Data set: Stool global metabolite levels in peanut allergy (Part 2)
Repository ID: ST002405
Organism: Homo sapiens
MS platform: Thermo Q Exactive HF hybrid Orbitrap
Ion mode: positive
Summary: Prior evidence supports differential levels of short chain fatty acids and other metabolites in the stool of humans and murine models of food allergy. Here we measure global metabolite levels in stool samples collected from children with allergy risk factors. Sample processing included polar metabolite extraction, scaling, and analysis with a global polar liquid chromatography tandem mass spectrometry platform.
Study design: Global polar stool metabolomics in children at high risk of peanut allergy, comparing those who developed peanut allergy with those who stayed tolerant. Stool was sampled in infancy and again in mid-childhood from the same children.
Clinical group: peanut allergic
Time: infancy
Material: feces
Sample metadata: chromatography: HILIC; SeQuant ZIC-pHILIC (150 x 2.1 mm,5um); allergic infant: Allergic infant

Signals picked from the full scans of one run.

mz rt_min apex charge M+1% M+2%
130.050 7.75 2.0e8 1 5 -
141.066 7.80 3.3e8 1 7 -
123.056 7.80 2.5e7 1 3 -
150.078 7.80 1.3e7 1 3 -
84.045 7.80 6.6e6 1 3 -
241.155 7.80 2.0e6 - - -
142.063 7.80 1.4e6 - - -
141.036 7.83 1.5e6 - - -
141.096 7.83 1.4e6 1 9 -
235.180 7.83 1.2e6 1 12 -
247.093 7.86 1.2e8 1 6 -
162.076 7.86 3.6e7 1 3 -
299.123 7.86 2.5e6 1 13 -
186.113 7.88 2.5e6 1 8 -
299.125 7.88 1.8e6 - - -
228.085 7.88 1.2e6 - - -
167.082 7.88 1.2e6 1 13 -
206.103 7.91 3.1e7 1 3 -
173.092 7.91 3.3e6 1 6 -
241.155 7.91 1.8e6 - - -
158.082 7.91 1.2e6 - - -
159.077 7.97 2.7e6 1 4 -
188.092 7.97 1.5e6 - - -
139.119 8.00 2.7e7 - - -
189.087 8.00 1.9e7 1 2 -
86.097 8.00 1.2e7 1 2 -
92.111 8.00 2.7e6 - - -
130.087 8.00 2.4e6 1 5 -
280.139 8.03 2.8e7 1 3 1
147.066 8.03 1.4e6 - - -
178.054 8.03 1.4e6 - - -
212.113 8.06 6.2e6 1 3 -
260.141 8.06 1.6e6 2 17 -
118.063 8.06 1.3e6 1 4 -
118.087 8.09 2.5e8 1 6 -
217.069 8.09 2.9e6 - - -
144.066 8.12 2.2e6 1 7 -
175.072 8.17 1.6e8 1 6 -
268.104 8.19 2.1e7 1 3 -
150.059 8.22 8.6e7 1 4 3
161.092 8.22 2.5e7 - - -
133.032 8.22 4.7e6 1 3 -
139.051 8.22 3.1e6 1 4 -
182.082 8.22 1.3e6 1 4 -
100.076 8.22 1.1e6 - - -
156.072 8.25 2.1e7 - - -
88.076 8.25 2.0e7 1 1 -
147.077 8.25 1.2e7 1 2 -
191.055 8.25 9.8e6 1 3 -
129.066 8.25 3.9e6 - - -
218.114 8.25 1.5e6 1 9 11
205.097 8.28 1.5e7 - - -
188.071 8.31 1.9e6 - - -
157.025 8.31 1.5e6 - - -
187.037 8.33 6.1e6 1 2 -
184.061 8.33 2.1e6 1 6 -
184.072 8.33 2.0e6 1 11 -
196.072 8.33 1.2e6 - - -
157.026 8.36 2.1e6 2 18 -
164.092 8.38 1.6e6 1 9 -
157.061 8.41 5.4e8 1 8 1
111.056 8.41 2.0e7 1 2 -
203.139 8.41 4.3e6 1 6 -
230.114 8.41 3.0e6 1 6 -
158.058 8.43 2.7e6 1 8 16
247.111 8.43 1.5e6 - - -
83.061 8.43 1.1e6 - - -
246.109 8.46 4.7e7 1 3 -
138.055 8.46 1.3e7 1 3 -
157.097 8.46 2.2e6 1 7 -
241.155 8.46 1.9e6 1 13 -
326.123 8.49 2.3e6 1 15 -
247.093 8.54 7.4e6 1 3 -
130.050 8.54 3.5e6 - - -
141.066 8.54 2.8e6 - - -
277.175 8.54 1.3e6 1 11 -
222.097 8.57 4.1e7 1 4 -
204.087 8.57 3.5e7 1 4 -
244.080 8.57 4.3e6 - - -
154.050 8.57 2.2e6 1 4 -
162.113 8.57 1.6e6 1 4 -
212.095 8.59 1.1e7 1 4 2
186.077 8.59 3.7e6 1 5 -
187.108 8.62 6.2e6 1 5 -
200.176 8.62 1.9e6 1 8 -
190.082 8.64 7.2e7 1 5 -
224.113 8.64 5.3e7 1 4 -
173.056 8.64 1.3e7 1 3 -
212.065 8.64 1.2e7 1 2 3
131.045 8.64 1.2e7 1 2 -
246.096 8.64 6.1e6 - - -
221.093 8.64 5.0e6 - - -
147.077 8.64 4.4e6 1 3 -
302.208 8.64 2.5e6 1 9 -
101.072 8.64 1.5e6 - - -
277.176 8.64 1.4e6 1 10 -
379.191 8.64 1.3e6 1 15 6
379.188 8.64 1.3e6 1 15 6
204.135 8.74 8.3e6 1 3 -
159.077 8.74 6.3e6 1 3 -
